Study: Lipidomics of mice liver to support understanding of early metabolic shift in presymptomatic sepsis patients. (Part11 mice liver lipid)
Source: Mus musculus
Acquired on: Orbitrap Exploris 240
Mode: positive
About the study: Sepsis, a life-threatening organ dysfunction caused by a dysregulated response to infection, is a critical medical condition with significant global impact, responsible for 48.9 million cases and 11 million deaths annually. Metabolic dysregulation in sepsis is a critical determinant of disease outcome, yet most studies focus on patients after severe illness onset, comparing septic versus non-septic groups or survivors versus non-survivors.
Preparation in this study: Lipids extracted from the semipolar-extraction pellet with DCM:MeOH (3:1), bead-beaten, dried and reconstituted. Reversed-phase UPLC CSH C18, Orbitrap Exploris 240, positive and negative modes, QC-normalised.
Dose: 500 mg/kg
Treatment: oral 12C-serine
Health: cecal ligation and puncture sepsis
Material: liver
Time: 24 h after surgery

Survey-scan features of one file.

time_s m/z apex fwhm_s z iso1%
799 790.583 9.7e5 10 - -
799 819.605 9.5e5 4 - -
799 782.355 5.9e5 4 - -
799 783.910 5.9e5 7 - -
799 806.599 5.5e5 8 - -
799 767.787 5.4e5 5 - -
799 784.021 5.3e5 5 - -
799 756.338 5.3e5 4 - -
799 805.262 5.2e5 4 - -
799 792.334 5.2e5 10 - -
799 819.726 5.0e5 8 - -
799 870.638 4.7e5 9 - -
799 777.461 4.7e5 9 - -
799 857.634 4.6e5 8 - -
799 890.652 4.6e5 10 - -
799 821.355 4.4e5 9 - -
799 826.734 4.4e5 6 - -
799 772.788 4.3e5 5 - -
799 1184.126 4.3e5 7 - -
799 865.011 4.2e5 4 - -
799 748.219 4.2e5 7 3 177
799 832.492 4.2e5 6 - -
799 803.092 4.2e5 10 - -
799 779.019 4.1e5 8 - -
799 799.341 3.9e5 6 - -
799 777.239 3.8e5 5 3 217
799 795.473 3.8e5 5 - -
799 795.364 3.7e5 7 - -
799 781.325 3.6e5 5 - -
799 894.661 3.6e5 7 - -
799 1169.113 3.5e5 4 - -
799 927.891 3.5e5 4 - -
799 874.264 3.4e5 5 - -
799 877.646 3.2e5 7 - -
799 832.113 3.0e5 6 - -
799 983.716 2.9e5 8 - -
799 881.261 2.8e5 8 - -
799 844.869 2.6e5 5 - -
799 810.043 2.6e5 7 - -
799 795.256 7.7e5 7 - -
